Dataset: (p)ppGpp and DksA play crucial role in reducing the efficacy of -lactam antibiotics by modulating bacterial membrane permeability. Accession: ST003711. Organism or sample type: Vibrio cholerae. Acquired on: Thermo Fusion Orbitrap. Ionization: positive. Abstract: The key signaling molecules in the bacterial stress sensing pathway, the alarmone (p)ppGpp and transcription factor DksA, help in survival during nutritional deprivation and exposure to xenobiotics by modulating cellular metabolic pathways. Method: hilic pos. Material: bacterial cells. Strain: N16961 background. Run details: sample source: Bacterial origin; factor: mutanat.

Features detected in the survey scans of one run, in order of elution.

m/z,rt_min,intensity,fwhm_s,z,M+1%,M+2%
158.096,5.47,5.1e3,55,-,-,-
123.092,5.47,4.6e3,13,-,-,-
572.329,5.47,4.4e3,9,-,-,-
688.156,5.50,2.7e4,7,1,20,-
193.998,5.50,2.4e4,12,-,-,-
198.087,5.50,2.0e4,7,-,-,-
417.235,5.50,2.0e4,20,-,-,-
178.024,5.50,1.2e4,9,-,-,-
339.132,5.50,8.3e3,14,-,-,-
562.483,5.50,7.0e3,23,-,-,-
226.155,5.50,5.9e3,7,-,-,-
175.157,5.50,5.6e3,20,-,-,-
99.117,5.50,5.2e3,30,-,-,-
278.196,5.50,5.0e3,9,-,-,-
215.139,5.53,4.8e4,13,-,-,-
165.055,5.53,4.1e4,11,-,-,-
136.076,5.53,3.9e4,11,-,-,-
148.039,5.53,1.6e4,11,-,-,-
257.993,5.53,1.4e4,7,-,-,-
213.207,5.53,1.2e4,41,-,-,-
203.022,5.53,1.1e4,13,-,-,-
331.926,5.53,9.8e3,9,-,-,-
141.005,5.53,9.1e3,43,-,-,-
223.119,5.53,7.8e3,9,-,-,-
150.055,5.53,7.4e3,7,-,-,-
123.044,5.53,7.4e3,9,-,-,-
216.226,5.53,6.8e3,39,-,-,-
593.366,5.53,5.2e3,9,-,-,-
199.108,5.55,4.9e4,9,-,-,-
244.166,5.55,4.2e4,9,-,-,-
268.166,5.55,2.2e4,11,-,-,-
196.144,5.55,1.7e4,9,-,-,-
315.093,5.55,1.7e4,7,-,-,-
153.102,5.55,8.7e3,9,-,-,-
428.132,5.55,8.3e3,7,-,-,-
118.123,5.55,7.7e3,43,-,-,-
315.952,5.55,7.7e3,7,-,-,-
185.995,5.55,5.9e3,9,-,-,-
307.044,5.58,6.9e4,7,-,-,-
202.180,5.58,5.7e4,11,1,13,-
137.046,5.58,5.0e4,9,-,-,-
268.104,5.58,2.2e4,7,-,-,-
569.020,5.58,1.9e4,9,-,-,-
302.196,5.58,1.8e4,7,-,-,-
175.002,5.58,1.5e4,12,-,-,-
434.313,5.58,1.5e4,13,-,-,-
205.118,5.58,1.2e4,13,-,-,-
514.817,5.58,7.8e3,20,-,-,-
127.087,5.58,7.8e3,9,-,-,-
130.086,5.58,7.2e3,20,-,-,-
440.884,5.58,6.3e3,16,-,-,-
280.162,5.58,6.2e3,60,-,-,-
359.229,5.58,6.1e3,13,-,-,-
676.659,5.58,4.8e3,20,-,-,-
99.092,5.61,5.4e4,9,-,-,-
70.065,5.61,4.5e4,11,-,-,-
329.164,5.61,3.9e4,9,-,-,-
158.118,5.61,2.0e4,7,-,-,-
191.982,5.61,1.9e4,9,-,-,-
287.012,5.61,1.4e4,9,-,-,-
606.976,5.61,1.4e4,7,-,-,-
438.887,5.61,1.2e4,16,-,-,-
176.008,5.61,9.6e3,9,-,-,-
291.022,5.61,8.3e3,16,-,-,-
606.721,5.61,8.0e3,20,-,-,-
162.113,5.61,7.8e3,7,-,-,-
154.005,5.61,7.6e3,53,-,-,-
220.941,5.61,7.6e3,32,-,-,-
602.726,5.61,7.5e3,9,-,-,-
512.820,5.61,6.0e3,16,-,-,-
220.154,5.61,5.9e3,9,-,-,-
158.013,5.64,5.8e4,52,-,-,-
199.192,5.64,2.0e4,50,-,-,-
203.139,5.64,2.0e4,9,-,-,-
206.048,5.64,1.6e4,14,-,-,-
98.975,5.64,1.6e4,53,-,-,-
204.159,5.64,1.6e4,11,-,-,-
174.149,5.64,1.1e4,11,-,-,-
278.956,5.64,1.1e4,29,-,-,-
316.187,5.64,8.4e3,11,-,-,-
431.250,5.64,5.7e3,13,-,-,-
160.046,5.64,5.3e3,16,-,-,-
200.023,5.67,6.3e4,39,-,-,-
124.024,5.67,1.6e4,53,-,-,-
338.982,5.67,1.5e4,12,-,-,-
122.925,5.67,1.5e4,69,-,-,-
166.134,5.67,1.5e4,7,-,-,-
222.941,5.67,1.3e4,12,-,-,-
127.050,5.67,1.1e4,12,-,-,-
316.920,5.67,7.5e3,28,-,-,-
202.969,5.67,6.9e3,23,-,-,-
127.098,5.67,6.8e3,41,-,-,-
224.793,5.67,6.8e3,48,-,-,-
175.108,5.67,6.2e3,9,-,-,-
301.133,5.67,6.1e3,11,-,-,-
376.938,5.67,6.0e3,11,-,-,-
460.240,5.67,5.8e3,18,-,-,-
357.240,5.67,5.5e3,122,-,-,-
447.245,5.67,5.5e3,16,-,-,-
604.468,5.67,5.5e3,21,-,-,-
474.256,5.67,5.3e3,23,-,-,-
213.935,5.67,4.9e3,14,-,-,-
116.986,5.67,4.5e3,21,-,-,-
294.929,5.70,4.3e4,21,-,-,-
86.097,5.70,2.5e4,9,-,-,-
79.990,5.70,1.7e4,9,-,-,-
158.092,5.70,1.6e4,7,-,-,-
166.052,5.70,1.4e4,55,-,-,-
253.202,5.70,1.3e4,9,-,-,-
372.658,5.70,1.1e4,21,-,-,-
298.725,5.70,9.9e3,12,-,-,-
374.655,5.70,9.6e3,7,-,-,-
446.590,5.70,8.2e3,14,-,-,-
158.997,5.70,4.9e3,23,-,-,-
296.928,5.70,4.8e3,12,-,-,-
189.123,5.73,1.3e4,7,-,-,-
182.032,5.73,1.3e4,41,-,-,-
236.915,5.73,1.2e4,34,-,-,-
448.588,5.73,1.0e4,16,-,-,-
476.188,5.73,8.8e3,9,-,-,-
522.520,5.73,7.8e3,11,-,-,-
177.087,5.73,6.9e3,7,-,-,-
128.071,5.73,6.1e3,16,-,-,-
488.272,5.73,5.6e3,18,-,-,-
143.995,5.73,5.3e3,25,-,-,-
430.616,5.73,5.2e3,11,-,-,-
620.441,5.73,4.5e3,11,-,-,-
234.917,5.76,5.1e4,32,-,-,-
142.035,5.76,2.8e4,55,-,-,-
314.988,5.76,2.7e4,16,-,-,-
273.242,5.76,2.2e4,202,1,17,-
199.039,5.76,1.0e4,46,-,-,-
301.026,5.76,9.0e3,11,-,-,-
145.097,5.76,8.4e3,16,-,-,-
304.743,5.76,7.7e3,55,-,-,-
225.207,5.76,7.2e3,44,-,-,-
292.220,5.76,6.9e3,214,-,-,-
390.918,5.76,6.6e3,11,-,-,-
616.447,5.76,6.6e3,9,-,-,-
242.795,5.76,5.5e3,23,-,-,-
456.603,5.76,4.9e3,12,-,-,-
372.319,5.76,4.8e3,20,-,-,-
270.885,5.76,4.6e3,21,-,-,-
156.150,5.76,4.4e3,34,-,-,-
215.223,5.79,5.2e4,41,-,-,-
218.943,5.79,3.8e4,34,-,-,-
382.222,5.79,1.9e4,16,-,-,-
188.176,5.79,1.8e4,55,-,-,-
184.046,5.79,1.6e4,39,-,-,-
299.014,5.79,1.5e4,16,-,-,-
132.150,5.79,1.3e4,39,-,-,-
297.240,5.79,1.2e4,82,-,-,-
278.952,5.79,1.2e4,30,-,-,-
243.134,5.79,1.2e4,11,-,-,-
227.223,5.79,1.1e4,44,-,-,-
388.921,5.79,1.0e4,16,-,-,-
104.992,5.79,1.0e4,44,-,-,-
433.229,5.79,9.8e3,9,-,-,-
338.941,5.79,9.3e3,9,-,-,-
178.873,5.79,9.0e3,23,-,-,-
337.314,5.79,7.6e3,283,-,-,-
462.853,5.79,7.0e3,9,-,-,-
217.118,5.79,6.9e3,11,-,-,-
115.075,5.79,6.7e3,43,-,-,-
226.821,5.79,6.2e3,18,-,-,-
602.471,5.79,5.8e3,25,-,-,-
356.193,5.79,5.7e3,9,-,-,-
220.902,5.79,5.3e3,29,-,-,-
302.746,5.79,5.1e3,52,-,-,-
96.928,5.79,4.4e3,12,-,-,-
176.875,5.82,3.7e4,14,-,-,-
138.938,5.82,3.7e4,41,-,-,-
316.959,5.82,3.2e4,11,-,-,-
534.277,5.82,3.2e4,7,-,-,-
209.128,5.82,2.9e4,9,-,-,-
196.952,5.82,2.8e4,12,-,-,-
354.915,5.82,2.4e4,11,-,-,-
160.901,5.82,2.3e4,12,-,-,-
185.128,5.82,2.2e4,7,-,-,-
211.192,5.82,2.2e4,87,-,-,-
362.192,5.82,2.1e4,11,-,-,-
180.978,5.82,1.5e4,30,-,-,-
146.165,5.82,1.2e4,36,-,-,-
392.871,5.82,9.6e3,9,-,-,-
345.263,5.82,9.2e3,44,-,-,-
372.947,5.82,9.0e3,12,-,-,-
300.985,5.82,8.2e3,7,-,-,-
78.956,5.82,7.3e3,27,-,-,-
314.117,5.82,7.1e3,7,-,-,-
246.841,5.82,6.3e3,16,-,-,-
201.026,5.82,5.4e3,16,-,-,-
94.930,5.85,2.7e4,20,-,-,-
169.134,5.85,2.7e4,21,-,-,-
332.182,5.85,1.9e4,11,-,-,-
120.966,5.85,1.7e4,43,-,-,-
429.234,5.85,1.3e4,9,-,-,-
280.097,5.85,1.1e4,27,-,-,-
174.128,5.85,9.1e3,208,-,-,-
403.219,5.85,7.5e3,14,-,-,-
528.303,5.85,6.5e3,7,-,-,-
127.123,5.85,6.3e3,39,-,-,-
257.248,5.85,5.2e3,37,-,-,-
251.967,5.88,2.2e4,9,-,-,-
309.083,5.88,2.2e4,7,-,-,-
207.098,5.88,2.2e4,9,-,-,-
223.119,5.88,1.4e4,9,-,-,-
287.117,5.88,1.1e4,7,-,-,-
136.105,5.88,7.6e3,73,-,-,-
222.113,5.88,7.0e3,46,-,-,-
137.944,5.88,6.1e3,39,-,-,-
332.894,5.88,6.0e3,27,-,-,-
146.081,5.88,4.7e3,14,-,-,-
275.160,5.91,6.6e4,7,-,-,-
259.092,5.91,4.0e4,7,-,-,-
335.004,5.91,2.2e4,7,-,-,-
250.165,5.91,1.0e4,7,-,-,-
269.161,5.91,9.4e3,5,-,-,-
191.103,5.91,8.7e3,12,-,-,-
331.180,5.91,8.1e3,7,-,-,-
389.203,5.91,7.9e3,12,-,-,-
85.076,5.91,6.7e3,11,-,-,-
373.208,5.91,6.4e3,11,-,-,-
287.222,5.91,6.1e3,73,-,-,-
171.113,5.91,5.4e3,21,-,-,-
227.139,5.91,4.6e3,7,-,-,-
306.300,5.91,4.5e3,11,-,-,-
810.133,5.94,5.6e4,9,1,27,-
235.144,5.94,5.5e4,9,1,18,-
344.091,5.94,4.3e4,7,-,-,-
348.177,5.94,3.5e4,12,1,13,-
139.098,5.94,3.1e4,7,-,-,-
469.277,5.94,2.5e4,28,-,-,-
322.829,5.94,2.4e4,7,-,-,-
307.044,5.94,2.2e4,16,-,-,-
306.855,5.94,2.1e4,7,-,-,-
824.120,5.94,1.6e4,7,-,-,-
324.827,5.94,1.6e4,7,-,-,-
255.134,5.94,1.2e4,7,-,-,-
299.101,5.94,1.2e4,11,-,-,-
213.087,5.94,1.1e4,7,-,-,-
380.788,5.94,1.0e4,7,-,-,-
376.102,5.94,9.5e3,19,-,-,-
218.114,5.94,9.1e3,7,-,-,-
250.895,5.94,8.5e3,7,-,-,-
757.439,5.94,8.3e3,7,-,-,-
337.056,5.94,8.3e3,7,-,-,-
203.086,5.94,7.8e3,55,-,-,-
139.148,5.94,7.7e3,75,-,-,-
358.197,5.94,7.3e3,11,-,-,-
386.133,5.94,6.9e3,7,-,-,-
251.205,5.94,6.1e3,98,-,-,-
194.967,5.97,5.9e4,7,-,-,-
355.011,5.97,5.5e4,9,-,-,-
318.166,5.97,5.0e4,9,-,-,-
248.896,5.97,4.8e4,7,-,-,-
232.923,5.97,4.5e4,7,-,-,-
357.008,5.97,3.2e4,7,-,-,-
769.126,5.97,2.9e4,5,-,-,-
806.079,5.97,2.5e4,5,-,-,-
117.102,5.97,2.1e4,9,-,-,-
284.873,5.97,2.1e4,7,-,-,-
359.007,5.97,2.1e4,9,-,-,-
199.157,5.97,1.7e4,7,-,-,-
392.967,5.97,1.7e4,7,-,-,-
923.211,5.97,1.5e4,11,2,180,-
854.159,5.97,1.4e4,7,-,-,-
375.188,5.97,1.2e4,11,-,-,-
356.122,5.97,1.1e4,12,-,-,-
415.219,5.97,9.6e3,14,-,-,-
300.202,5.97,7.4e3,89,-,-,-
334.303,5.97,6.2e3,27,-,-,-
276.108,6.00,4.9e4,9,-,-,-
751.147,6.00,4.7e4,5,-,-,-
380.112,6.00,4.5e4,7,-,-,-
220.082,6.00,3.9e4,9,-,-,-
923.461,6.00,2.9e4,9,2,84,-
347.145,6.00,2.8e4,7,-,-,-
470.047,6.00,2.2e4,7,-,-,-
334.161,6.00,1.8e4,12,-,-,-
206.102,6.00,1.5e4,7,-,-,-
349.118,6.00,1.2e4,9,-,-,-
386.186,6.00,1.0e4,7,-,-,-
361.172,6.00,8.4e3,12,-,-,-
215.139,6.00,7.5e3,7,-,-,-
635.991,6.03,4.0e4,5,-,-,-
582.061,6.03,3.8e4,7,-,-,-
192.159,6.03,1.2e4,7,-,-,-
684.001,6.06,6.2e4,7,-,-,-
625.115,6.06,4.8e4,7,-,-,-
189.123,6.06,4.7e4,9,-,-,-
375.115,6.06,3.6e4,7,-,-,-
359.265,6.06,3.4e4,11,-,-,-
148.082,6.06,3.4e4,5,-,-,-
362.156,6.06,2.8e4,11,-,-,-
148.042,6.06,2.6e4,9,-,-,-
313.091,6.06,2.5e4,11,-,-,-
525.183,6.06,2.0e4,7,-,-,-
398.204,6.06,1.9e4,7,-,-,-
500.058,6.06,1.6e4,7,-,-,-
400.112,6.06,1.4e4,7,-,-,-
495.068,6.06,1.3e4,11,-,-,-
200.176,6.06,1.1e4,7,-,-,-
274.140,6.06,8.4e3,12,-,-,-
376.172,6.06,7.3e3,7,-,-,-
358.281,6.06,6.1e3,46,-,-,-
287.064,6.09,6.4e4,7,-,-,-
457.112,6.09,5.9e4,12,1,23,-
187.108,6.09,5.2e4,9,-,-,-
584.933,6.09,4.8e4,11,-,-,-
131.034,6.09,4.6e4,7,-,-,-
607.922,6.09,4.4e4,5,-,-,-
200.997,6.09,4.2e4,7,-,-,-
275.135,6.09,3.8e4,7,-,-,-
712.244,6.09,3.6e4,11,-,-,-
195.005,6.09,3.4e4,11,-,-,-
566.923,6.09,3.1e4,7,-,-,-
522.089,6.09,2.9e4,7,-,-,-
213.027,6.09,2.6e4,7,-,-,-
290.135,6.09,2.2e4,7,-,-,-
227.034,6.09,1.9e4,7,-,-,-
346.161,6.09,1.7e4,9,-,-,-
344.182,6.09,1.7e4,7,-,-,-
85.029,6.09,1.6e4,9,-,-,-
134.081,6.09,1.3e4,12,-,-,-
288.155,6.09,1.3e4,12,-,-,-
258.145,6.09,1.2e4,11,-,-,-
131.047,6.09,1.2e4,7,-,-,-
563.139,6.09,1.0e4,7,-,-,-
227.103,6.09,8.1e3,11,-,-,-
254.150,6.09,7.1e3,16,-,-,-
157.061,6.12,6.3e4,7,-,-,-
517.003,6.12,5.2e4,7,-,-,-
231.098,6.12,5.1e4,7,-,-,-
880.190,6.12,4.6e4,7,1,38,-
284.134,6.12,4.1e4,11,-,-,-
180.087,6.12,3.7e4,21,-,-,-
146.081,6.12,3.6e4,9,-,-,-
405.010,6.12,3.4e4,9,-,-,-
174.087,6.12,3.2e4,25,-,-,-
159.076,6.12,2.8e4,7,-,-,-
130.086,6.12,2.7e4,9,-,-,-
566.089,6.12,2.5e4,7,-,-,-
605.018,6.12,2.4e4,7,-,-,-
320.145,6.12,2.2e4,7,-,-,-
568.138,6.12,2.1e4,7,-,-,-
285.098,6.12,2.1e4,9,-,-,-
74.060,6.12,1.9e4,58,-,-,-
641.207,6.12,1.8e4,7,-,-,-
277.140,6.12,1.8e4,7,-,-,-
306.075,6.12,1.7e4,7,-,-,-
384.188,6.12,1.5e4,11,-,-,-
300.138,6.12,1.5e4,14,-,-,-
316.150,6.12,1.4e4,9,-,-,-
318.148,6.12,1.4e4,12,-,-,-
195.121,6.12,1.3e4,43,-,-,-
212.842,6.12,1.2e4,7,-,-,-
180.077,6.12,1.2e4,12,-,-,-
195.113,6.12,1.0e4,11,-,-,-
584.089,6.15,6.3e4,7,-,-,-
325.113,6.15,5.9e4,7,-,-,-
253.130,6.15,4.7e4,14,-,-,-
315.109,6.15,4.0e4,9,-,-,-
288.167,6.15,4.0e4,7,-,-,-
808.357,6.15,3.9e4,7,-,-,-
134.045,6.15,3.6e4,7,-,-,-
213.123,6.15,3.4e4,18,-,-,-
343.124,6.15,3.2e4,7,-,-,-
194.102,6.15,3.0e4,23,-,-,-
162.112,6.15,2.8e4,11,-,-,-
358.270,6.15,2.7e4,7,-,-,-
332.145,6.15,2.7e4,7,-,-,-
471.354,6.15,2.4e4,7,-,-,-
144.066,6.15,1.9e4,11,-,-,-
639.094,6.15,1.7e4,7,-,-,-
356.076,6.15,1.5e4,7,-,-,-
422.036,6.15,1.3e4,9,-,-,-
304.150,6.15,1.3e4,19,-,-,-
262.103,6.15,1.3e4,9,-,-,-
233.113,6.15,1.1e4,14,-,-,-
470.281,6.15,7.9e3,25,-,-,-
273.048,6.18,5.6e4,7,-,-,-
382.172,6.18,4.4e4,7,-,-,-
620.100,6.18,4.2e4,7,-,-,-
331.054,6.18,4.2e4,7,-,-,-
306.130,6.18,4.0e4,7,-,-,-
689.122,6.18,3.0e4,7,-,-,-
129.066,6.18,3.0e4,9,-,-,-
245.186,6.18,2.8e4,5,-,-,-
184.144,6.18,2.3e4,12,-,-,-
270.145,6.18,1.9e4,7,-,-,-
314.075,6.18,1.8e4,7,-,-,-
259.092,6.18,1.8e4,7,-,-,-
253.155,6.18,1.6e4,7,-,-,-
266.088,6.18,1.5e4,9,-,-,-
349.068,6.18,1.3e4,7,-,-,-
378.080,6.18,1.3e4,9,-,-,-
344.086,6.18,1.2e4,9,-,-,-
340.081,6.18,1.1e4,7,-,-,-
182.092,6.20,6.8e4,7,-,-,-
386.026,6.20,5.3e4,11,-,-,-
